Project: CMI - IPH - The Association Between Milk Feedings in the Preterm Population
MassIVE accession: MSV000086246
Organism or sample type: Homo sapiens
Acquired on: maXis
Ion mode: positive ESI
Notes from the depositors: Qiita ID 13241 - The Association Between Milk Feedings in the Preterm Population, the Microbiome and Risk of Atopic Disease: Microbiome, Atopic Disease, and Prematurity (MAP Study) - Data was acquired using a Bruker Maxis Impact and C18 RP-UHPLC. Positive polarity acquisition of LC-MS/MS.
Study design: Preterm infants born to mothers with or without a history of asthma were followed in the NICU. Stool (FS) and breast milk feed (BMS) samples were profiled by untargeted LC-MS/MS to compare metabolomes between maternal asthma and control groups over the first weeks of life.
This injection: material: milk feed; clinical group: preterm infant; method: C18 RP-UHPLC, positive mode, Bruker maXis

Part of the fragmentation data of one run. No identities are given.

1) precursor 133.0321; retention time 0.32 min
[107.0491,5]  [91.0546,11]  [86.0973,100]  [69.0709,15]

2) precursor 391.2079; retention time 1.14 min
[373.1948,5]  [356.1889,7]  [355.1859,25]  [309.1766,7]  [308.1654,7]  [307.1664,35]  [244.1649,5]  [242.1016,4]  [231.1455,9]  [230.1382,100]
[229.1510,9]  [228.1213,7]  [212.1274,15]  [194.1175,5]  [188.0692,11]  [164.1064,16]  [156.0651,6]  [128.1064,9]  [116.0710,12]  [114.0559,4]
[86.0969,5]  [70.0678,5]

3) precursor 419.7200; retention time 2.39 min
[270.1447,3]  [266.1281,6]  [263.1369,4]  [247.0990,3]  [246.0978,6]  [245.0964,21]  [217.1354,3]  [213.1230,31]  [201.1246,3]  [189.0882,6]
[183.1488,8]  [148.0599,4]  [148.0272,4]  [147.0307,8]  [146.0276,100]  [127.0844,4]  [120.0807,5]  [116.0718,7]  [110.0728,6]  [105.0025,5]
[100.0227,9]  [70.0662,9]

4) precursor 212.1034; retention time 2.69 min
[169.9899,7]  [168.9966,7]  [167.9938,100]  [165.9780,14]  [154.0725,9]  [138.1272,6]  [136.0211,10]  [135.0132,12]  [124.0224,5]  [70.0668,7]

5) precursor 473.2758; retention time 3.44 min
[361.1945,19]  [360.1907,69]  [264.1432,18]  [263.1385,100]  [213.1226,5]  [211.1448,20]  [195.1139,6]  [184.1533,3]  [183.1491,21]  [126.0553,11]
[116.0722,6]  [98.0599,8]  [86.0976,6]  [70.0668,13]

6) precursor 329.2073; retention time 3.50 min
[283.2095,6]  [243.0894,6]  [237.1972,11]  [237.1115,6]  [214.1326,22]  [172.1202,8]  [170.1389,8]  [169.1348,15]  [150.0630,12]  [149.0597,100]
[123.0809,7]  [120.0818,5]  [111.0789,5]  [111.0566,15]  [105.0685,6]  [105.0342,54]

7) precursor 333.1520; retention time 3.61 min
[270.6247,4]  [261.6195,5]  [225.6049,4]  [150.0635,22]  [149.0594,100]  [105.0335,63]

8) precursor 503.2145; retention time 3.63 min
[328.1660,3]  [257.0902,4]  [230.1007,14]  [229.1547,3]  [229.0972,100]  [199.1084,5]  [188.0710,9]  [185.0797,9]  [184.0759,53]  [183.0918,24]
[159.0912,4]  [156.0812,4]  [146.0596,3]  [130.0661,10]

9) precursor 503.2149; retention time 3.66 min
[381.6819,5]  [360.1916,4]  [341.1532,4]  [328.1633,6]  [257.0891,6]  [230.0996,21]  [229.1540,6]  [229.0978,100]  [212.1059,4]  [211.0902,6]
[201.1210,4]  [199.1062,8]  [197.1235,4]  [188.0685,8]  [185.0788,9]  [184.0762,43]  [183.0921,18]  [156.0837,5]  [130.0672,12]  [120.0807,5]
[86.0985,4]  [70.0668,6]

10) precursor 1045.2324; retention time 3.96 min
[862.4797,53]  [785.4387,29]  [784.9432,28]  [782.9102,29]  [729.4048,33]  [687.3823,41]  [644.8381,26]  [598.3215,28]  [485.2361,57]  [448.2308,33]
[426.2349,49]  [415.2560,28]  [373.1841,32]  [372.1538,100]  [282.1825,29]  [243.1093,89]  [230.1135,26]  [226.0833,31]  [211.1414,50]  [197.1289,32]
[169.1350,36]  [132.0774,32]

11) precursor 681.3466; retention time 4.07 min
[501.2809,12]  [466.2626,18]  [465.2576,61]  [447.2504,21]  [436.2526,38]  [435.2486,100]  [403.2570,15]  [391.2590,17]  [385.2524,11]  [366.1412,10]
[365.1349,43]  [361.1961,15]  [360.1923,45]  [358.2429,11]  [357.2370,16]  [337.1079,27]  [328.1717,9]  [263.1382,21]  [226.1188,12]  [176.1079,15]
[164.1077,14]  [84.0818,20]

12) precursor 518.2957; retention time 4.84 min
[518.3004,22]  [311.1426,7]  [255.1131,5]  [250.1467,6]  [223.1542,5]  [222.1510,18]  [179.1096,10]  [157.0791,9]  [156.0766,100]  [149.0593,8]
[110.0719,49]  [109.1023,7]
